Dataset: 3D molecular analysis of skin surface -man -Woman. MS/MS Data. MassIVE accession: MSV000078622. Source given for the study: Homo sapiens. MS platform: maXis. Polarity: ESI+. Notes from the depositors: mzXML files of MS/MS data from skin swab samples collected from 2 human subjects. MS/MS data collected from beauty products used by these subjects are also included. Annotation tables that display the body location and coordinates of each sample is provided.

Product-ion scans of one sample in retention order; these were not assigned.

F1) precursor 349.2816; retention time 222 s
      mass     Height
   153.083        799
   180.055        781
   209.054        835
   219.032        890
   232.945        999
   233.152        853
   277.059        799
   300.082        835
   329.141        817
   347.180        817

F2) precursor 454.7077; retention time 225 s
      mass     Height
   155.111        790
   168.107        741
   195.103        741
   210.108        838
   232.126        838
   300.817        741
   319.190        757
   327.210        870
   380.046        999
   447.243        774

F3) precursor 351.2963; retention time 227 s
      mass     Height
   129.997        500
   191.042        470
   205.120        461
   255.129        480
   261.023        509
   299.159        480
   334.946        500
   341.044        480
   349.158        739
   349.196        999

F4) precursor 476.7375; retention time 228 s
      mass     Height
   133.081        618
   177.109        999
   221.134        595
   235.814        606
   243.152        573
   283.180        685
   287.175        561
   360.986        719
   391.067        629
   440.252        573

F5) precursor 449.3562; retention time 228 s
      mass     Height
   171.095        999
   176.083        573
   177.085        573
   228.135        731
   315.387        585
   335.146        634
   379.115        560
   431.284        658
   433.226        670
   447.287        816

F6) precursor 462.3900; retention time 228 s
      mass     Height
   196.013        931
   308.828        762
   323.133        830
   351.171        745
   394.098        762
   397.174        847
   398.237        948
   433.108        745
   445.112        999
   460.293        898

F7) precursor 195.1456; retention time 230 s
      mass     Height
   113.963        861
   128.948        551
   137.964        500
   146.991        689
   151.108        723
   163.043        672
   165.008        999
   170.970        482
   173.026        741
   192.991        517

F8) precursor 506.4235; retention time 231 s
      mass     Height
   111.068        435
   133.089        640
   158.993        427
   190.122        389
   199.122        656
   221.147        854
   243.152        999
   265.171        724
   419.425        473
   504.309        435

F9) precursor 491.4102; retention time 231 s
      mass     Height
   135.008        902
   137.061        951
   167.072        999
   272.826        821
   309.168        918
   346.170        789
   357.241        821
   446.999        838
   473.227        789
   488.269        951

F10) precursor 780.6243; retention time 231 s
      mass     Height
   265.174        830
   325.107        799
   327.126        768
   328.128        845
   369.186        738
   383.241        753
   488.507        799
   535.203        999
   777.790        768
   778.965        845

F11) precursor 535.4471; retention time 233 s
      mass     Height
   189.795        485
   199.127        572
   221.134        533
   243.150        999
   266.169        485
   329.860        572
   353.199        562
   419.168        495
   419.259        611
   450.218        562

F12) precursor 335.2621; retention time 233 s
      mass     Height
   126.932        830
   207.099        948
   224.129        508
   235.915        559
   260.021        576
   274.917        660
   288.971        847
   290.167        660
   301.224        999
   333.189        847

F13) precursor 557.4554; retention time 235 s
      mass     Height
   215.069        644
   235.176        588
   243.149        999
   254.005        599
   254.148        577
   265.167        899
   331.125        622
   543.488        588
   550.006        710
   555.644        622

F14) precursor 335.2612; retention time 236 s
      mass     Height
   109.103        767
   122.103        488
   217.961        534
   234.082        557
   244.983        511
   252.166        511
   294.689        662
   300.948        523
   331.213        604
   333.201        999

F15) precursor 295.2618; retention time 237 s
      mass     Height
    90.959        335
   107.095        335
   123.117        364
   160.131        849
   162.137        378
   229.107        421
   238.164        435
   257.241        307
   261.223        457
   293.241        999

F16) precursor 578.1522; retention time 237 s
      mass     Height
   124.079        838
   199.123        934
   221.143        870
   287.181        902
   309.193        854
   309.699        886
   397.769        999
   406.262        951
   518.194        821
   572.309        854

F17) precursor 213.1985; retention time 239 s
      mass     Height
   115.086        740
   141.978        795
   142.089        870
   143.063        999
   175.145        759
   178.008        703
   179.106        629
   198.094        610
   201.135        795
   211.171        629

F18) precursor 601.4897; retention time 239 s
      mass     Height
   253.121        999
   254.151        852
   276.150        967
   309.006        967
   315.122        885
   474.197        868
   526.488        918
   575.135        852
   598.004        885
   599.685        934

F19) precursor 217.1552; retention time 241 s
      mass     Height
   159.066        649
   161.105        716
   171.035        999
   192.999        783
   201.198        500
   214.949        683
   215.051        450
   215.083        350

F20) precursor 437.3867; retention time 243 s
      mass     Height
   155.106        836
   159.003        818
   182.905        763
   239.144        745
   261.132        799
   278.750        763
   331.100        763
   359.245        781
   413.076        854
   435.242        999

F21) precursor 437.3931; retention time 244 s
      mass     Height
    91.056        494
    95.060        505
   103.077        515
   165.023        473
   209.091        473
   225.116        451
   337.105        473
   349.897        494
   379.150        591
   435.257        999

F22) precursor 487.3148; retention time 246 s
      mass     Height
   107.054        186
   107.086        164
   224.794        186
   325.141        999
   326.140        321
   352.986        204
   367.056        171
   401.121        171
   458.301        241
   479.163        168

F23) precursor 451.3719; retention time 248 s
      mass     Height
   161.065        661
   179.032        605
   199.123        746
   233.115        830
   249.183        619
   279.096        675
   309.156        689
   317.177        718
   335.191        675
   393.217        999

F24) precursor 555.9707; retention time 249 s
      mass     Height
   221.138        999
   243.154        520
   265.161        918
   300.189        601
   321.130        540
   390.096        632
   421.755        714
   505.979        601
   552.188        612
   553.334        530

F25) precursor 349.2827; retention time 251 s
      mass     Height
   105.072        920
   134.071        842
   139.072        823
   147.080        920
   177.096        999
   211.133        764
   222.153        784
   225.071        823
   333.284        940
   347.182        823

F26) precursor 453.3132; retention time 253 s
      mass     Height
   156.086        262
   235.094        252
   285.118        237
   293.140        267
   368.105        232
   399.115        267
   429.233        331
   451.148        287
   451.265        999
   453.310        252

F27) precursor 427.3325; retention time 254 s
      mass     Height
   121.866        810
   190.061        741
   251.090        896
   273.125        827
   305.170        827
   326.123        758
   328.932        999
   342.051        827
   365.144        827
   367.017        861

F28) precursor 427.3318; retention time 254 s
      mass     Height
   133.098        440
   159.089        432
   200.910        432
   244.749        392
   267.077        456
   316.122        416
   334.149        456
   367.162        400
   393.234        456
   425.251        999

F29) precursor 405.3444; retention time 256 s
      mass     Height
    79.907        274
   191.141        259
   215.159        259
   246.136        259
   337.215        279
   361.935        269
   367.258        304
   387.236        999
   388.238        472
   403.202        411

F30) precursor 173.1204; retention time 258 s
      mass     Height
   101.868        386
   106.994        415
   110.095        465
   130.006        999
   155.106        485
   156.983        366
   171.095        445
   171.142        475

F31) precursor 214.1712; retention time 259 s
      mass     Height
   125.981        773
   126.965        867
   128.844        716
   138.086        697
   143.991        830
   154.084        660
   174.987        754
   187.091        830
   193.993        641
   195.121        999

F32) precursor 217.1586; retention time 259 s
      mass     Height
   123.041        744
   127.107        799
   148.051        890
   157.090        999
   174.984        781
   177.017        490
   187.097        744
   199.086        963
   215.092        581
   215.123        599

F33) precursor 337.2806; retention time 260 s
      mass     Height
   163.074        943
   177.019        833
   240.130        796
   248.113        703
   279.159        777
   290.153        925
   294.043        759
   295.085        999
   326.867        907
   335.143        888

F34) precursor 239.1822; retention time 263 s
      mass     Height
    92.058        647
   101.949        592
   149.024        647
   163.071        999
   163.147        703
   165.980        500
   172.921        518
   179.002        629
   221.009        906
   237.136        629

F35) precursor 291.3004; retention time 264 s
      mass     Height
    77.964        206
   133.969        221
   160.131        999
   165.128        246
   247.130        206
   251.024        206
   260.114        286
   272.918        246
   273.214        371
   289.138        341

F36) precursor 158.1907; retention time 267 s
      mass     Height
   106.988        616
   109.043        749
   116.106        666
   116.985        749
   141.029        999
   144.998        899
   145.062        783
   147.022        816
   155.108        933
   156.082        899

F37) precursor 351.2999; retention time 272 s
      mass     Height
   131.090        535
   141.187        448
   151.042        354
   181.053        330
   184.888        346
   188.031        378
   243.124        386
   247.994        354
   291.157        393
   349.193        999

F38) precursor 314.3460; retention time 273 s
      mass     Height
   111.124        518
   227.940        433
   258.247        397
   274.884        349
   275.204        409
   278.246        999
   295.187        505
   296.251        795
   312.214        385
   312.749        578

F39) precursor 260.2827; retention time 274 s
      mass     Height
   106.084        588
   121.101        433
   135.006        533
   174.998        699
   227.105        599
   237.127        588
   239.043        422
   242.148        477
   252.100        610
   258.256        999

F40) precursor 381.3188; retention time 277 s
      mass     Height
   129.086        706
   225.036        723
   225.149        740
   239.095        723
   240.979        879
   295.184        706
   295.930        999
   319.190        896
   327.209        844
   365.156        723

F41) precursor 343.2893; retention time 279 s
      mass     Height
   136.085        934
   226.213        821
   235.977        999
   243.149        789
   247.052        676
   256.103        853
   257.078        741
   276.053        821
   280.101        693
   327.209        902

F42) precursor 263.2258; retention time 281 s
      mass     Height
   139.114         32
   158.122        264
   174.990        219
   193.088        232
   204.067        219
   221.969        374
   252.138        322
   255.921        213
   261.125        999

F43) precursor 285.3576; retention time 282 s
      mass     Height
   135.105        177
   136.096        260
   209.134        204
   219.259        191
   230.096        228
   240.232        999
   241.238        200
   251.140        297
   264.280        181
   266.091        218

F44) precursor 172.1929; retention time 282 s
      mass     Height
    76.005        999
   109.101        596
   114.091        790
   128.105        660
   130.040        564
   132.005        902
   134.971        580
   156.139        435
   161.125        838

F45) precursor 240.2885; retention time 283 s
      mass     Height
   123.165        713
   143.006        793
   166.799        539
   168.988        349
   188.853        523
   203.025        999
   208.933        745
   210.019        492
   214.025        571
   238.210        397

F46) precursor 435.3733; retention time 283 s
      mass     Height
   123.039        588
   151.079        684
   183.069        657
   227.127        630
   328.351        698
   343.883        602
   355.142        767
   392.106        616
   433.223        602
   433.257        999

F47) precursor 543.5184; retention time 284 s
      mass     Height
   177.125        691
   245.170        592
   265.167        715
   266.056        604
   330.196        579
   414.156        715
   489.351        654
   518.986        604
   541.263        617
   541.458        999

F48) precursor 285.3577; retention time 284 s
      mass     Height
   134.085        377
   173.157        307
   175.029        346
   181.157        307
   192.861        267
   229.222        283
   240.233        999
   243.962        440
   276.278        330
   283.093        409

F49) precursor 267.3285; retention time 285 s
      mass     Height
    95.085        333
   123.114        883
   185.129        999
   193.002        616
   209.123        816
   209.221        117
   222.108        600
   232.217        616
   265.109        550
   265.135        616

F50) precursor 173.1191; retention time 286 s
      mass     Height
   110.976        523
   125.112        186
   127.983        604
   130.024        535
   131.930        360
   132.006        999
   151.062        558
   153.081        650
   153.130        407
   171.007        348

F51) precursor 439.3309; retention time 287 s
      mass     Height
   106.875        942
   189.040        904
   209.048        999
   263.844        848
   330.088        886
   331.083        810
   378.206        961
   401.153        980
   421.298        886
   426.784        999

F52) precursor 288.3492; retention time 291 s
      mass     Height
   184.107        999
   188.919        770
   198.091        753
   199.086        688
   227.052        737
   231.105        590
   251.191        753
   273.184        704
   273.211        590
   286.283        868

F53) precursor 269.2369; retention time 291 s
      mass     Height
   135.008        425
   172.971        391
   176.131        483
   207.051        400
   211.978        408
   221.030        441
   222.102        433
   223.129        999
   239.160        425
   267.154        666

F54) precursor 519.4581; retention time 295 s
      mass     Height
   120.984        626
   225.146        578
   259.178        602
   270.989        686
   335.183        638
   460.165        638
   477.114        999
   487.228        626
   517.319        963
   517.868        722

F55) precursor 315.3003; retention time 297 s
      mass     Height
   125.056        582
   218.953        456
   224.896        427
   227.040        456
   234.104        601
   246.996        495
   278.243        524
   280.263        485
   307.260        485
   313.209        999

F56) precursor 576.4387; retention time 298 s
      mass     Height
   161.131        761
   221.119        792
   227.127        967
   352.209        777
   383.208        999
   387.197        792
   401.217        792
   403.221        792
   544.835        904
   564.648        792

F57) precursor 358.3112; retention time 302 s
      mass     Height
   186.124        390
   207.100        359
   248.010        374
   251.150        312
   264.112        343
   265.116        452
   268.108        359
   341.239        304
   342.195        999
   356.271        328

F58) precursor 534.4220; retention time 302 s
      mass     Height
   162.163        872
   195.095        872
   285.959        872
   299.050        893
   378.229        893
   395.202        957
   444.206        999
   488.340        914
   519.337        957
   531.358        893

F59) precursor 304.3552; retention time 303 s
      mass     Height
   172.985        879
   175.069        724
   230.251        689
   256.266        879
   261.185        638
   268.270        947
   286.277        965
   287.271        810
   293.679        999
   301.287        603

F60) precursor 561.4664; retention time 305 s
      mass     Height
   153.125        676
   299.091        661
   319.059        605
   401.217        717
   419.234        661
   424.117        774
   447.235        703
   453.442        732
   454.973        661
   559.310        999

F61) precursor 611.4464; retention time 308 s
      mass     Height
   107.089        999
   153.051        824
   156.953        946
   215.896        806
   315.179        824
   333.211        824
   523.220        719
   540.889        859
   561.414        841
   609.340        841

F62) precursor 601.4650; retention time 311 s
      mass     Height
   126.100        525
   146.121        577
   177.054        598
   227.124        958
   238.235        494
   248.129        546
   318.011        525
   465.946        525
   507.399        505
   583.308        999

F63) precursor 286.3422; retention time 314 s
      mass     Height
   160.135        166
   160.924        193
   164.919        162
   215.098        181
   228.163        170
   235.794        224
   239.274        189
   266.144        162
   268.263        999
   269.269        201

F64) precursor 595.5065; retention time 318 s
      mass     Height
   209.080        616
   247.061        602
   265.148        630
   283.143        602
   287.067        726
   341.254        671
   458.894        712
   584.267        616
   592.311        972
   593.290        999

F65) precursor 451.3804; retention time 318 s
      mass     Height
   237.078        959
   351.183        979
   352.022        959
   393.316        899
   397.134        799
   409.228        899
   409.288        799
   421.114        899
   449.240        859
   449.296        999

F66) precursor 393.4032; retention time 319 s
      mass     Height
   102.972        555
   177.064        635
   204.018        682
   219.056        666
   226.106        666
   281.104        619
   302.746        999
   321.929        666
   345.020        682
   364.195        571

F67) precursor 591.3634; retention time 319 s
      mass     Height
   189.092        473
   203.079        526
   227.850        620
   248.070        558
   248.107        526
   327.151        999
   413.181        473
   455.176        536
   498.137        631
   589.334        536

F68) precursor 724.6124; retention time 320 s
      mass     Height
   203.079        110
   222.951        103
   293.212         94
   398.225        110
   425.942        101
   437.191        999
   438.197        337
   439.196        197
   441.209        115
   516.221        108

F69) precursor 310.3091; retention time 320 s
      mass     Height
    85.064        571
    97.994        675
   221.122        649
   227.952        584
   228.945        532
   264.860        701
   265.213        727
   273.185        571
   295.222        999
   308.157        714

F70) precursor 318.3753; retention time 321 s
      mass     Height
   113.099        482
   149.129        429
   159.797        421
   178.931        438
   282.276        508
   283.283        649
   297.163        543
   300.285        999
   316.161        456
   316.223        412

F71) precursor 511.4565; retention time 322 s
      mass     Height
   127.950        640
   135.962        999
   260.959        653
   295.136        602
   320.072        589
   403.252        602
   449.784        691
   475.355        628
   509.009        576
   509.292        576

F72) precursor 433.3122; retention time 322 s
      mass     Height
   121.041        682
   179.069        698
   232.123        840
   249.102        698
   331.960        761
   346.156        777
   351.045        777
   390.104        888
   430.227        714
   431.238        999

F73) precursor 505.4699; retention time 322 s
      mass     Height
   249.076        687
   311.161        687
   313.330        921
   333.222        983
   336.182        718
   397.091        749
   404.792        703
   442.832        765
   445.112        687
   503.337        999

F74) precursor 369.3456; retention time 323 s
      mass     Height
   246.883        523
   268.266        714
   269.262        999
   277.971        595
   324.172        476
   333.662        452
   354.674        464
   356.207        476
   367.182        642
   367.288        452

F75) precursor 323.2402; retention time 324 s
      mass     Height
   133.066        481
   143.040        564
   151.075        814
   176.079        999
   190.081        564
   285.275        832
   308.136        611
   321.114        786
   321.164        814
   321.204        990

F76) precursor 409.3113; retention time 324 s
      mass     Height
   201.130        577
   213.063        448
   249.095        439
   259.095        413
   294.003        413
   294.907        413
   319.396        456
   337.259        465
   406.202        413
   407.243        999

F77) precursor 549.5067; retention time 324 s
      mass     Height
   211.148        443
   326.159        443
   382.046        424
   455.134        462
   491.250        509
   526.995        415
   529.314        424
   530.486        584
   546.419        452
   547.357        999

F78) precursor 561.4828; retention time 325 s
      mass     Height
   138.953        652
   139.060        753
   154.139        637
   193.121        767
   223.088        637
   332.943        738
   363.208        622
   494.090        652
   507.197        680
   559.275        999

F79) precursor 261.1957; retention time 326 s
      mass     Height
    89.872        393
    96.075        287
   103.051        442
   132.983        319
   135.006        336
   204.027        442
   241.056        385
   241.140        303
   259.102        319
   259.166        999

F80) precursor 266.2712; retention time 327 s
      mass     Height
   122.951        666
   249.148        999
   251.273        729

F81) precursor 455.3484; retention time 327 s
      mass     Height
   107.064        999
   166.135        799
   294.170        553
   299.002        922
   315.154        922
   323.213        553
   371.937        569
   410.352        569
   435.186        553
   436.250        753

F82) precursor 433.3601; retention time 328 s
      mass     Height
   107.062        585
   171.098        484
   199.154        515
   204.141        494
   209.195        656
   228.136        464
   237.151        999
   250.857        504
   347.917        504
   358.959        464

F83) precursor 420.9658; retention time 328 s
      mass     Height
    97.968        550
   247.099        438
   265.949        601
   319.112        550
   375.105        540
   382.864        510
   387.045        550
   410.001        459
   417.903        489
   419.242        999

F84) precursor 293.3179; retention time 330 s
      mass     Height
   108.015        319
   152.041        188
   160.133        999
   172.827        241
   231.284        120
   253.144        282
   256.995        256
   273.204        152
   274.218        261
   276.153        188

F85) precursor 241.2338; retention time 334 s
      mass     Height
   119.144        647
   137.138        647
   139.114        814
   151.108        740
   177.157        740
   177.194        925
   187.086        277
   205.850        129
   222.085        999
   239.126        777

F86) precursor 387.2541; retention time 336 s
      mass     Height
   138.924        477
   154.930        583
   191.115        433
   237.145        433
   268.163        433
   305.107        654
   323.111        548
   341.131        999
   364.157        495
   373.323        583

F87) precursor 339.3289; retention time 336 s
      mass     Height
    97.068        220
   141.088        303
   199.143        238
   204.787        280
   223.201        268
   292.027        226
   297.277        214
   323.119        214
   337.099        999
   337.208        274

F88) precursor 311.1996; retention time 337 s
      mass     Height
    95.062        176
   118.013        140
   141.088        167
   142.939        999
   268.264        237
   269.106        158
   296.259        197
   296.296        134
   304.216        158
   309.213        167

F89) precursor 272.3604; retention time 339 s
      mass     Height
   119.086        634
   158.956        845
   172.041        692
   212.146        845
   235.200        845
   238.146        768
   254.275        999
   256.224        711
   270.279        711
   270.324        922

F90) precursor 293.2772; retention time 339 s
      mass     Height
   142.123        346
   160.132        999
   161.143        323
   165.087        291
   255.136        330
   273.083        291
   291.191        645

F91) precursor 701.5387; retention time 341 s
      mass     Height
   198.907        720
   284.836        999
   301.187        638
   323.180        818
   343.138        671
   407.234        770
   420.898        622
   540.317        835
   641.615        802
   642.129        737

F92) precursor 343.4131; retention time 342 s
      mass     Height
    98.063        207
   122.099        236
   245.226        251
   255.227        221
   263.124        202
   282.278        999
   283.283        330
   284.290        226
   310.701        202
   326.311        212

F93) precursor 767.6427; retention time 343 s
      mass     Height
   268.075        999
   294.316        799
   311.217        799
   357.174        799
   453.259        854
   556.892        835
   575.369        817
   592.287        763
   675.884        835
   764.414        763

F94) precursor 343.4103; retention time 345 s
      mass     Height
   180.024        424
   255.177        443
   272.886        396
   278.183        471
   282.278        999
   283.277        490
   284.283        396
   290.947        368
   327.336        358
   341.301        358

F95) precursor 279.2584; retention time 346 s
      mass     Height
   160.815        616
   162.990        914
   170.832        978
   183.988        999
   220.132        574
   221.084        616
   236.123        786
   237.140        765
   271.835        850
   277.159        744

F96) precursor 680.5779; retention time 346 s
      mass     Height
   135.003        879
   193.121        859
   281.959        939
   425.146        919
   435.082        859
   459.470        919
   558.871        999
   620.111        959
   661.345        899
   677.382        919

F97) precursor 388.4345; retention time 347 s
      mass     Height
   167.098        999
   207.022        933
   231.133        683
   257.015        982
   268.088        683
   270.249        949
   301.176        699
   317.164        666
   319.222        816
   371.223        916

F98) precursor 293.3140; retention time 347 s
      mass     Height
   142.123        379
   160.082        284
   160.131        999
   224.923        241
   247.199        204
   251.128        275
   259.089        189
   267.005        251
   291.192        398
   291.239        237

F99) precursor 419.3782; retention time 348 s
      mass     Height
    97.029        777
   113.962        507
   192.067        523
   249.139        682
   263.072        523
   306.946        698
   337.160        999
   339.250        761
   380.232        618
   404.340        745

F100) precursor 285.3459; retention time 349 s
      mass     Height
   149.963        768
   216.929        839
   234.987        839
   243.127        892
   245.020        803
   249.799        999
   267.997        375
   283.113        785

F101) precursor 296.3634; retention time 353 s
      mass     Height
   135.112        960
   154.913        666
   160.137        745
   161.136        842
   179.106        745
   237.179        999
   239.197        862
   251.125        823
   258.001        745
   283.009        725

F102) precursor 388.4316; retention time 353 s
      mass     Height
   177.160        999
   179.213        744
   180.911        957
   189.089        765
   205.109        850
   251.131        871
   269.248        808
   270.246        680
   306.918        914
   354.262        893

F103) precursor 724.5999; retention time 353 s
      mass     Height
   133.087        870
   227.211        999
   296.296        962
   376.254        925
   554.252        962
   571.329        888
   608.012        943
   701.732        906
   705.279        999
   710.790        906

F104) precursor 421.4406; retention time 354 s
      mass     Height
   121.065        896
   140.066        844
   153.089        792
   241.053        827
   244.080        999
   305.184        896
   316.136        965
   359.739        775
   363.329        758
   403.140        758

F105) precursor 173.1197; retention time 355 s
      mass     Height
   119.088        956
   132.001        999
   146.957        717
   171.064        891

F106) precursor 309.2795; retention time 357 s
      mass     Height
   133.974        563
   165.970        746
   171.105        647
   246.202        676
   247.947        633
   258.855        999
   276.126        746
   291.186        577
   291.209        591
   307.088        647

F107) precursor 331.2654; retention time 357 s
      mass     Height
   141.088        999
   218.150        901
   234.171        607
   239.887        921
   269.246        587
   289.156        803
   290.161        744
   303.730        999
   313.175        705
   329.223        822

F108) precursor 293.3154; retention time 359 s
      mass     Height
   112.075        720
   142.125        560
   144.127        613
   160.139        999
   179.074        720
   186.050        626
   207.036        560
   273.224        640
   278.196        586
   279.233        720

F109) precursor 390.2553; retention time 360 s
      mass     Height
   120.958        718
   173.058        605
   223.138        718
   225.221        703
   241.151        689
   303.172        915
   305.192        619
   325.149        999
   342.214        788
   367.141        985

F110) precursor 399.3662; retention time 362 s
      mass     Height
   136.923        341
   219.115        318
   279.116        348
   296.294        999
   320.168        310
   355.660        302
   356.156        643
   357.148        697
   375.144        403
   390.277        364

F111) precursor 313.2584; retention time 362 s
      mass     Height
   106.082        500
   139.004        845
   211.973        672
   230.982        807
   239.114        730
   251.245        999
   255.101        807
   278.714        922
   293.239        615
   311.168        864

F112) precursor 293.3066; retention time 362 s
      mass     Height
    93.043        483
    98.096        615
   157.937        626
   160.133        999
   189.086        472
   262.185        538
   273.216        560
   289.019        483
   291.195        472
   291.225        845

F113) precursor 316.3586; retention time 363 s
      mass     Height
   106.090        674
   131.081        590
   149.058        518
   231.042        433
   250.221        518
   255.234        229
   256.229        999
   277.148        421
   301.207        169
   314.243        337

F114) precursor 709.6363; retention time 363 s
      mass     Height
   126.061        596
   133.085        519
   372.086        596
   408.210        674
   423.883        674
   505.137        506
   585.127        571
   673.625        999
   707.365        623
   707.381        584

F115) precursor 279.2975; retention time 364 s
      mass     Height
    91.050        721
   120.882        721
   123.120        980
   137.134        814
   147.121        814
   149.133        814
   209.143        906
   219.215        795
   234.938        999
   248.104        721

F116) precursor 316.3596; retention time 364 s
      mass     Height
   106.088        999
   107.095        719
   123.117        964
   134.089        964
   207.102        701
   235.909        737
   255.228        789
   283.136        701
   301.214        912
   314.250        947

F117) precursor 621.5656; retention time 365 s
      mass     Height
   192.105        999
   211.156        714
   291.229        599
   319.193        757
   352.205        628
   479.289        799
   578.361        742
   601.660        628
   617.354        671
   618.348        785

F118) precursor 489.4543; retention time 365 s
      mass     Height
   117.073        861
   191.067        878
   226.947        844
   299.218        999
   303.089        757
   322.912        775
   433.316        826
   457.246        757
   468.806        757
   474.302        878
